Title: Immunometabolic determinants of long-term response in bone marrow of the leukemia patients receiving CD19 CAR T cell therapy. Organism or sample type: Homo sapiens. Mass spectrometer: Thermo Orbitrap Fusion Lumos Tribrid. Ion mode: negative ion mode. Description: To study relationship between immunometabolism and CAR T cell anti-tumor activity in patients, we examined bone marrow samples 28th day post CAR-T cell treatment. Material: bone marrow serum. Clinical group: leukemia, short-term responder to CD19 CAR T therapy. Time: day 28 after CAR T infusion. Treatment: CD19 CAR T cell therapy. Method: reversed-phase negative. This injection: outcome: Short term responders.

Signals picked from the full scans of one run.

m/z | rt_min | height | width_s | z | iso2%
315.8849 | 1.62 | 2.0e5 | 5 | - | -
289.9369 | 1.63 | 1.1e6 | 6 | - | -
252.9471 | 1.63 | 5.8e5 | 5 | - | -
326.9475 | 1.63 | 3.3e5 | 5 | - | -
467.0914 | 1.63 | 2.6e5 | 2 | - | -
281.9049 | 1.63 | 2.2e5 | 6 | - | -
144.9235 | 1.63 | 2.1e5 | 8 | - | -
213.0016 | 1.63 | 2.1e5 | 6 | - | -
153.8687 | 1.64 | 2.8e5 | 6 | - | -
117.9287 | 1.65 | 5.8e5 | 4 | 1 | -
130.0510 | 1.65 | 2.3e5 | 5 | - | -
182.9969 | 1.65 | 2.2e5 | 3 | - | -
429.0304 | 1.66 | 1.3e6 | 2 | 1 | -
248.0541 | 1.66 | 1.2e6 | 3 | 1 | -
334.0050 | 1.66 | 1.1e6 | 3 | 1 | -
279.0597 | 1.66 | 1.0e6 | 2 | - | -
331.0913 | 1.66 | 9.9e5 | 2 | - | -
185.9940 | 1.66 | 9.2e5 | 3 | - | -
281.0359 | 1.66 | 8.0e5 | 2 | - | -
371.0365 | 1.66 | 6.6e5 | 2 | - | -
425.0055 | 1.66 | 6.4e5 | 2 | 1 | -
289.0679 | 1.66 | 6.2e5 | 2 | - | -
235.9681 | 1.66 | 6.1e5 | 3 | - | -
238.0254 | 1.66 | 5.9e5 | 3 | 1 | 40
346.0695 | 1.66 | 5.4e5 | 3 | - | -
129.0193 | 1.66 | 4.3e5 | 4 | - | -
227.9605 | 1.66 | 3.8e5 | 3 | - | -
188.0025 | 1.66 | 3.6e5 | 2 | - | -
187.9911 | 1.66 | 3.0e5 | 3 | - | -
342.0442 | 1.66 | 2.9e5 | 2 | - | -
202.0485 | 1.66 | 2.9e5 | 2 | - | -
398.9810 | 1.66 | 2.8e5 | 3 | - | -
376.9989 | 1.66 | 2.6e5 | 3 | - | -
466.0411 | 1.66 | 2.2e5 | 2 | - | -
420.0831 | 1.66 | 2.1e5 | 2 | - | -
355.9868 | 1.66 | 2.0e5 | 3 | - | -
357.0553 | 1.67 | 1.1e6 | 3 | - | -
196.0227 | 1.67 | 8.0e5 | 3 | - | -
286.1748 | 1.67 | 3.0e5 | 2 | - | -
133.0506 | 1.67 | 3.0e5 | 4 | - | -
272.9576 | 1.67 | 2.5e5 | 4 | - | -
281.9734 | 1.67 | 2.2e5 | 3 | - | -
288.8770 | 1.68 | 7.1e5 | 4 | - | -
290.8741 | 1.68 | 6.7e5 | 4 | - | -
292.8711 | 1.68 | 2.1e5 | 3 | - | -
478.9226 | 1.69 | 5.4e5 | 2 | - | -
382.9401 | 1.69 | 4.3e5 | 4 | - | -
410.9352 | 1.69 | 2.6e5 | 4 | - | -
212.9108 | 1.69 | 2.5e5 | 6 | - | -
507.8759 | 1.69 | 2.2e5 | 2 | - | -
411.8938 | 1.69 | 2.0e5 | 2 | - | -
402.8988 | 1.70 | 6.9e5 | 3 | 1 | -
538.8737 | 1.70 | 6.1e5 | 2 | 1 | -
384.9354 | 1.70 | 6.0e5 | 4 | - | -
266.9238 | 1.70 | 5.3e5 | 6 | - | -
160.0616 | 1.70 | 4.8e5 | 3 | - | -
351.8435 | 1.70 | 4.4e5 | 4 | - | -
180.9733 | 1.70 | 3.2e5 | 7 | - | -
353.8405 | 1.70 | 3.1e5 | 4 | - | -
334.9114 | 1.70 | 2.4e5 | 5 | - | -
309.9012 | 1.71 | 2.5e5 | 6 | - | -
160.8421 | 1.72 | 7.8e5 | 8 | - | -
188.9077 | 1.72 | 7.4e5 | 7 | - | -
162.8392 | 1.72 | 7.2e5 | 7 | - | -
170.9416 | 1.72 | 7.2e5 | 14 | - | -
205.8397 | 1.72 | 7.0e5 | 6 | - | -
207.8368 | 1.72 | 7.0e5 | 6 | - | -
172.9372 | 1.72 | 6.7e5 | 14 | - | -
225.8975 | 1.72 | 5.7e5 | 6 | - | -
207.9312 | 1.72 | 5.5e5 | 8 | - | -
174.9562 | 1.72 | 5.3e5 | 8 | - | -
145.9309 | 1.72 | 5.3e5 | 15 | - | -
277.8211 | 1.72 | 4.5e5 | 6 | - | -
215.8685 | 1.72 | 4.0e5 | 5 | - | -
200.9332 | 1.72 | 3.6e5 | 14 | - | -
190.9047 | 1.72 | 3.2e5 | 6 | - | -
219.8455 | 1.72 | 3.1e5 | 6 | - | -
190.9286 | 1.72 | 2.7e5 | 6 | - | -
283.8559 | 1.72 | 2.3e5 | 5 | - | -
146.9386 | 1.72 | 2.2e5 | 7 | - | -
209.8338 | 1.72 | 2.2e5 | 6 | - | -
221.8426 | 1.72 | 2.1e5 | 6 | - | -
333.8386 | 1.72 | 2.0e5 | 6 | - | -
197.9401 | 1.73 | 4.4e5 | 14 | - | -
114.9515 | 1.73 | 4.3e5 | 15 | - | -
196.9410 | 1.73 | 4.3e5 | 14 | - | -
199.9362 | 1.73 | 2.7e5 | 13 | 1 | -
217.8656 | 1.73 | 2.5e5 | 5 | - | -
142.9466 | 1.73 | 2.4e5 | 14 | - | -
239.9032 | 1.73 | 2.1e5 | 6 | - | -
255.8223 | 1.75 | 7.3e5 | 7 | - | -
257.8192 | 1.75 | 6.9e5 | 7 | - | -
189.0405 | 1.77 | 6.2e5 | 3 | - | -
211.0139 | 1.77 | 3.7e5 | 3 | - | -
179.0031 | 1.78 | 6.1e5 | 7 | - | -
189.0320 | 1.78 | 5.8e5 | 7 | - | -
255.9382 | 1.78 | 4.6e5 | 7 | - | -
285.0616 | 1.78 | 3.3e5 | 4 | - | -
143.0264 | 1.78 | 2.4e5 | 7 | - | -
193.8157 | 1.78 | 2.2e5 | 11 | - | -
